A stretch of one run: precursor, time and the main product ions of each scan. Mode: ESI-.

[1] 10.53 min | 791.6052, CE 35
99.920 4
100.952 4
112.084 5
174.874 5
250.012 7
264.060 6
349.407 8
627.518 33
655.550 100
699.559 10
745.599 76

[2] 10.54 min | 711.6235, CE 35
137.058 74
224.117 87
283.033 89
326.961 86
352.410 78
505.315 78
523.657 100
570.595 80
652.414 89
656.316 91

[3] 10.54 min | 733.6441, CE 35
147.074 7
193.879 10
194.052 8
216.996 9
269.964 12
285.823 10
330.355 9
544.049 11
561.334 10
627.519 100
645.526 11
687.431 19
687.576 72

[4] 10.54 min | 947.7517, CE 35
101.952 46
112.121 65
117.109 58
195.177 65
240.101 72
344.333 83
497.295 80
645.740 87
696.935 78
704.228 100
731.853 89
769.635 98

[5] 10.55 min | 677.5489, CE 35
163.159 10
303.227 11
375.211 10
391.666 12
440.114 10
510.944 14
677.549 100

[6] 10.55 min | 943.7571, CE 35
98.980 48
108.859 52
113.103 46
167.930 70
210.942 82
228.870 75
253.957 74
275.254 80
453.940 85
613.108 96
707.242 77
929.204 100

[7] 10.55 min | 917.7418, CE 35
95.028 42
97.908 49
172.052 69
181.029 73
184.212 79
186.871 85
192.824 66
240.263 77
323.309 77
341.904 83
366.863 82
495.911 100
908.874 83

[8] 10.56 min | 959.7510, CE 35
121.838 43
129.095 56
164.058 55
192.160 68
192.896 71
268.117 76
281.247 74
339.808 84
393.754 73
433.963 74
913.641 100
947.160 78

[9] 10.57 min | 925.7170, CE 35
108.065 16
115.082 21
133.050 25
153.978 32
169.908 32
206.119 27
747.538 80
819.583 100

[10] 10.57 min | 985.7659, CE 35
103.065 43
105.004 46
106.852 47
150.080 57
150.828 75
160.995 57
206.856 59
279.697 77
315.141 81
323.148 76
453.919 75
542.812 69
579.419 81
939.643 100

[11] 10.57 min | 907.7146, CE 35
102.098 39
107.075 47
124.957 51
229.897 64
238.025 65
242.236 72
363.197 74
517.739 82
525.751 85
548.717 86
558.957 75
776.543 100
791.438 77

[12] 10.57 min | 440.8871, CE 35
91.948 3
102.046 3
141.897 3
146.960 25
152.117 3
174.955 100
304.913 59
361.858 4

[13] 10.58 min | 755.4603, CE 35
86.882 4
108.973 5
119.995 5
150.854 7
161.151 6
346.851 8
444.131 10
455.511 8
577.358 100
619.404 52
709.454 90

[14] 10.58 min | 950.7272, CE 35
98.116 45
105.980 53
110.061 51
117.906 60
153.940 78
213.915 88
239.146 78
391.744 94
416.773 85
443.836 100
483.353 93
499.475 89

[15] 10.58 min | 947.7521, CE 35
102.972 54
125.105 69
125.135 58
127.878 64
424.081 89
446.042 78
460.131 100
508.881 85
653.876 88
936.849 90

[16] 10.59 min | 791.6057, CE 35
98.055 4
131.128 5
177.113 6
177.959 5
212.818 5
243.244 7
609.806 9
627.519 31
655.549 100
699.560 14
745.401 10
745.599 86

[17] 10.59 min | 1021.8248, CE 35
99.369 3
100.346 4
103.196 4
104.676 4
111.525 4
122.570 5
127.669 5
138.440 5
145.493 5
147.248 6
173.405 100
262.642 7

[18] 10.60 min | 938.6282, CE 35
112.958 4
143.838 5
173.138 6
430.300 8
537.054 8
568.164 8
666.075 8
728.653 8
892.622 100

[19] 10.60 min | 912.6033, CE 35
93.110 2
95.854 2
112.923 2
117.049 3
152.139 3
165.019 4
219.867 4
364.111 4
620.861 4
759.523 8
776.548 24
866.598 100
877.311 5

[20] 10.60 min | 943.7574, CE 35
111.966 72
122.946 59
174.846 66
193.999 79
196.943 83
233.881 79
292.107 100
293.743 94
331.282 87
341.849 98
641.215 93
692.121 89

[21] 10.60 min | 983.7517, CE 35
116.964 51
123.988 61
142.849 62
158.102 68
194.979 63
255.791 77
351.804 74
394.167 86
835.041 91
937.673 100

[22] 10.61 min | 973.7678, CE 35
126.069 7
169.844 11
176.219 10
199.041 11
209.774 9
243.998 11
244.908 11
777.549 44
794.555 15
795.560 100
872.227 13
904.051 13
909.646 30

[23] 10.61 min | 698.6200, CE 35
101.900 45
147.902 45
173.158 46
217.121 42
235.799 42
235.838 41
296.224 55
357.111 44
375.007 42
652.653 100

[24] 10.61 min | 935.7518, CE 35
115.073 49
124.080 54
124.136 52
255.232 100
287.097 91
287.218 73
857.296 99

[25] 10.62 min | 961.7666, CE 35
97.988 40
99.116 30
108.948 35
116.146 37
116.959 35
140.933 49
169.861 47
281.246 100
439.742 62

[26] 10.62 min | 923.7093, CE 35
95.020 26
118.014 31
132.026 34
141.899 35
265.129 44
362.186 43
372.223 47
523.117 49
529.655 51
743.612 60
745.607 100
877.704 98

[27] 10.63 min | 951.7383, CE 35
110.847 63
111.974 56
335.774 99
555.566 95
615.865 100

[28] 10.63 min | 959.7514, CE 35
114.988 64
115.139 56
165.008 62
228.864 100
260.834 67
365.059 84

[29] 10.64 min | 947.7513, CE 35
146.874 56
203.805 65
266.918 77
283.218 71
442.110 88
482.923 74
500.765 78
689.670 87
869.715 76
871.612 100

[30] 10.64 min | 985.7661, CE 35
113.867 43
201.827 57
206.980 56
299.916 62
317.309 59
318.869 61
486.967 68
553.026 71
573.814 72
586.058 70
939.638 100

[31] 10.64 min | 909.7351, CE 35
95.131 43
103.138 45
127.080 61
267.963 92
279.009 83
310.222 91
310.765 86
398.158 82
430.340 83
507.224 91
527.823 85
647.966 100
678.273 96
696.363 95

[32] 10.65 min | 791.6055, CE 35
217.263 6
293.814 6
318.951 6
395.428 6
407.953 6
436.278 7
609.498 6
627.518 26
655.550 100
699.557 12
717.568 7
729.571 8
745.399 12
745.599 74

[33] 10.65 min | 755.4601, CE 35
88.908 4
89.118 5
99.066 5
112.999 8
132.084 7
146.055 7
364.711 10
577.358 100
619.405 59
709.454 92
738.790 11

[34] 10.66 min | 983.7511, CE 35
134.992 35
141.856 35
162.161 54
167.977 37
305.016 47
589.440 45
651.725 46
937.673 100
950.440 47
969.116 49
970.557 48

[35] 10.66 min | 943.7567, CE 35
122.952 68
138.154 90
201.165 90
202.920 85
217.153 85
290.269 89
571.598 100

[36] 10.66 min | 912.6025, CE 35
225.921 3
250.225 3
371.982 4
374.662 4
403.713 3
485.248 4
565.446 4
581.969 4
594.349 3
689.502 4
745.508 5
759.524 8
776.548 29
866.597 100

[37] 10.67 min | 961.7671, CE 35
96.026 27
197.766 39
281.247 100
344.319 41
744.894 49

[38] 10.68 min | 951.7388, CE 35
115.076 63
134.049 71
141.011 77
172.011 80
302.074 97
697.773 100

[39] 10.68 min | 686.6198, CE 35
80.116 27
83.074 28
105.941 24
113.880 27
128.013 25
129.024 23
144.091 28
242.243 28
480.294 30
506.322 27
508.325 85
548.714 28
640.420 100

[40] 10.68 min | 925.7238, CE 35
115.013 25
161.814 37
165.888 37
428.111 38
499.535 44
543.758 47
617.393 46
820.583 100
880.611 54
891.233 44

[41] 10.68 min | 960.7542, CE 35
112.113 51
121.884 63
125.831 56
192.873 69
194.065 67
206.890 73
265.296 76
303.046 74
386.187 72
391.977 76
587.061 100
904.332 78

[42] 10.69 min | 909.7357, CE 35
105.976 53
120.933 60
171.925 65
227.795 75
342.896 89
351.952 98
375.205 88
378.928 76
452.499 82
457.390 89
662.599 100
892.733 89

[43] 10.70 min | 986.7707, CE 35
121.893 49
130.005 59
172.063 64
296.133 90
369.782 86
432.743 90
471.756 92
554.178 79
700.156 95
753.044 100

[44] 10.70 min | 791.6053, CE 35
95.897 3
107.013 4
180.193 6
231.221 5
332.220 6
361.748 7
362.341 6
444.654 6
627.518 30
653.652 6
655.549 100
668.353 7
699.558 13
745.599 78

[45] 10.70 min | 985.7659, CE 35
118.853 50
197.089 89
266.982 76
267.223 68
281.282 72
321.786 74
383.667 83
392.711 69
408.894 83
431.188 76
939.637 100

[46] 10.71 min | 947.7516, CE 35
95.997 31
104.007 31
134.142 39
372.249 50
398.695 54
471.756 57
510.713 58
538.195 66
568.482 70
568.942 84
666.082 61
754.739 65
769.633 100
910.759 61

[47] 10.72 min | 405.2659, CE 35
77.885 5
257.799 6
331.267 7
332.269 100
360.263 12
392.256 6

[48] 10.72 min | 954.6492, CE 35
339.324 3
404.181 3
408.077 3
666.812 3
687.489 3
759.832 3
776.546 4
777.543 25
802.575 4
819.581 16
863.708 4
891.616 5
909.541 4
909.645 100

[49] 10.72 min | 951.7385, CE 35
102.007 62
160.959 86
211.164 86
251.243 98
267.890 100
634.807 92

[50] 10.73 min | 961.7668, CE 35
98.134 18
120.946 20
141.871 20
234.125 25
281.247 31
324.066 28
379.390 34
417.684 34
794.559 100

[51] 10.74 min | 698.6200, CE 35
88.471 20
125.360 19
147.293 30
147.302 25
147.312 88
147.321 43
147.330 32
147.348 28
147.366 21
172.731 25
173.401 58
173.410 100
541.464 20
627.290 24

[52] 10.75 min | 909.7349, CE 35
94.874 46
108.022 46
167.965 66
167.990 69
378.395 85
688.982 86
693.468 100
713.145 92

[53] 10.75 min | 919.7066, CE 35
407.843 1
609.508 3
610.511 3
628.523 2
741.605 22
742.607 100
760.619 2
794.565 1
874.703 41

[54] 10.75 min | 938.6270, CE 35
95.062 3
123.130 5
246.973 6
276.941 7
491.913 6
510.122 7
544.821 8
617.357 7
618.487 9
892.621 100
925.306 6

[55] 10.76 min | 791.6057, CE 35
101.929 3
103.017 3
112.951 4
135.177 4
313.193 6
334.886 5
456.254 6
627.518 48
655.550 100
701.536 7
745.599 57

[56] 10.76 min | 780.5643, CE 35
91.129 53
94.123 48
99.076 56
99.959 51
103.084 48
111.957 63
167.832 78
222.263 86
290.104 83
378.417 93
536.200 100
634.205 87
708.264 78

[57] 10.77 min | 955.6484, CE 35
101.075 3
169.070 3
226.766 3
380.089 4
497.295 4
582.782 3
759.527 6
777.544 35
802.569 4
803.584 4
819.581 23
884.438 4
891.623 6
909.647 100

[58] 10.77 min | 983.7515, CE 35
102.919 28
103.868 30
167.797 42
330.065 45
380.156 56
937.679 100

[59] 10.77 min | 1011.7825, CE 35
121.071 62
157.089 85
160.841 61
177.990 82
209.960 70
221.153 94
236.104 100
285.810 77
335.941 93
349.187 98
665.776 95
695.831 100

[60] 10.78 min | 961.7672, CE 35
109.860 26
119.131 27
123.961 31
126.028 31
177.973 37
275.120 41
281.247 100
283.264 57
335.657 44
522.344 50
598.704 45
621.758 43
638.080 57
915.768 43

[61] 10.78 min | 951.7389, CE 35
109.848 44
109.897 56
123.033 51
153.059 61
234.791 77
403.330 84
424.447 81
487.895 82
526.979 81
542.694 87
553.941 86
616.678 79
682.014 100

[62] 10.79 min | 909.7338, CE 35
93.114 42
98.041 55
107.044 47
108.057 47
147.012 58
160.010 74
219.992 77
239.103 83
349.098 91
452.158 86
907.733 100

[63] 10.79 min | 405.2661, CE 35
111.926 5
133.023 5
153.180 5
154.914 5
172.210 6
296.246 6
314.258 7
331.267 9
332.269 100
358.844 6
360.264 11

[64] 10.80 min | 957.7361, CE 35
104.123 10
112.993 15
245.789 19
269.026 18
444.532 23
488.441 20
774.599 21
779.544 68
821.582 33
851.575 25
911.646 100

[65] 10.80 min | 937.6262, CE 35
100.062 5
117.980 6
154.849 6
162.204 7
196.801 7
560.445 8
641.076 12
712.306 10
873.540 10
892.622 100
896.383 9

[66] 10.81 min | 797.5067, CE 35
103.975 4
121.980 5
147.868 7
149.013 5
200.816 7
208.980 7
235.885 7
619.404 100
635.888 7
751.501 53

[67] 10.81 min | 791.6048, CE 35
105.029 4
114.932 5
204.021 6
222.917 7
410.737 8
498.195 8
627.520 25
655.549 100
667.190 7
699.558 15
745.404 11
745.599 66

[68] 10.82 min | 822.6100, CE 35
96.991 41
103.852 52
104.066 43
127.135 56
131.828 62
142.156 60
184.873 76
211.999 67
314.092 81
721.689 100

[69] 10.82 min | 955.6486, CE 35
179.134 4
324.700 4
457.138 4
521.425 4
668.192 4
687.485 7
776.551 5
777.542 38
802.579 5
819.580 25
874.537 5
891.624 7
909.645 100

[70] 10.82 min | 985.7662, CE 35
117.877 50
124.132 47
140.902 52
223.033 68
323.988 72
325.964 75
453.530 100
478.931 80
498.810 72
510.861 77
527.912 74
553.714 83
718.307 72

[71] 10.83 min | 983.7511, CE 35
114.075 63
119.980 61
123.840 70
124.149 61
538.608 99
562.450 83
571.373 91
959.186 100

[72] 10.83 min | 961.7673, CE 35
128.005 25
234.290 35
281.247 100
283.263 43
369.881 40
379.852 42
478.246 38
590.970 41
744.046 42

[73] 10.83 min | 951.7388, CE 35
129.873 68
180.803 64
192.777 72
212.009 78
226.830 89
319.788 92
354.201 100
397.204 85
418.984 96
556.722 83
638.081 98
738.529 95
740.584 94
772.664 89

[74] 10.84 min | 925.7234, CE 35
163.044 32
206.163 45
226.124 42
234.813 40
243.184 44
262.996 40
399.302 47
820.587 100

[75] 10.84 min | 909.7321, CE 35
148.918 82
181.923 68
232.097 72
301.109 73
462.209 88
471.892 81
626.294 100
657.338 84
701.313 79
726.631 96
863.635 91
864.781 87

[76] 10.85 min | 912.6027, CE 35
98.126 3
112.035 4
128.902 5
168.919 6
172.108 6
250.919 7
440.254 8
553.578 8
777.544 30
867.600 100

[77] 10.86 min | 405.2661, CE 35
105.964 7
176.891 7
199.218 7
204.940 7
246.304 7
314.256 9
332.269 100
390.354 7
395.738 7
396.104 9

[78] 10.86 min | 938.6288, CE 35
119.870 5
130.890 7
138.910 8
146.091 7
289.278 10
326.684 9
444.738 9
491.567 11
501.218 9
599.034 9
760.530 11
848.701 10
876.599 10
892.622 100

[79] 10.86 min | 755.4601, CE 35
101.125 8
110.911 8
139.094 11
156.097 12
193.830 11
266.317 13
338.749 14
473.241 16
577.357 100
619.403 25
709.454 65
709.687 23
749.086 14

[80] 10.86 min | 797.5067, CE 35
130.889 6
131.097 7
137.155 7
139.848 8
152.821 8
224.265 8
340.684 11
364.835 9
385.172 10
449.701 9
619.405 100
628.326 10
743.570 11
751.501 60

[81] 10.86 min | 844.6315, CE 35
190.001 76
190.898 71
270.900 78
365.132 79
699.224 92
726.575 100

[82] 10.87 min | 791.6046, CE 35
119.991 7
125.032 6
125.974 7
129.998 9
131.082 8
134.891 7
190.982 11
299.272 10
627.518 37
629.901 12
655.550 92
699.556 15
745.397 12
745.599 100

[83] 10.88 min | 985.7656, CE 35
101.910 42
400.722 94
506.392 89
599.285 99
720.567 78
939.644 100

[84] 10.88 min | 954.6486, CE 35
103.065 3
106.035 3
121.855 3
127.039 3
138.120 4
172.125 4
355.136 6
380.394 5
759.526 7
776.549 8
777.542 36
819.583 24
891.627 9
909.646 100

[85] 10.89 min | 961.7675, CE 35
108.001 58
153.065 82
269.125 97
671.785 97
811.564 100

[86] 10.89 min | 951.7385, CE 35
95.980 38
105.094 54
169.179 74
315.682 78
321.020 91
349.842 80
426.015 77
667.239 80
946.592 100

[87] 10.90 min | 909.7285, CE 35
170.045 76
171.912 69
238.133 91
304.767 95
321.055 88
466.507 88
476.482 88
592.084 100

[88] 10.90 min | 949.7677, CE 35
96.925 50
164.105 64
317.921 73
356.083 80
364.667 77
837.222 83
883.090 100

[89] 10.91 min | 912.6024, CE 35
100.944 4
122.996 4
124.075 4
189.027 6
197.123 6
200.945 4
211.033 6
511.756 7
539.998 6
699.442 6
738.325 7
776.547 36
861.510 7
866.597 100

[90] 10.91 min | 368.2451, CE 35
61.004 35
116.074 37
125.969 36
141.999 36
146.856 39
224.076 64
256.991 47
266.013 39
296.097 84
324.091 100

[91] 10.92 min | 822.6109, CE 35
102.959 51
115.077 61
176.176 86
225.877 84
225.926 84
235.851 89
286.325 93
287.007 95
593.990 100

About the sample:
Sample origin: Homo sapiens
Instrument: Obitrap ID-X Tribrid
This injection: clinical group: deceased body donor; method: HILIC, negative ESI, metabolomics; time: 2-10 days (fresh, pre-placement); material: tibial bone; decomposition stage: Fresh
Study: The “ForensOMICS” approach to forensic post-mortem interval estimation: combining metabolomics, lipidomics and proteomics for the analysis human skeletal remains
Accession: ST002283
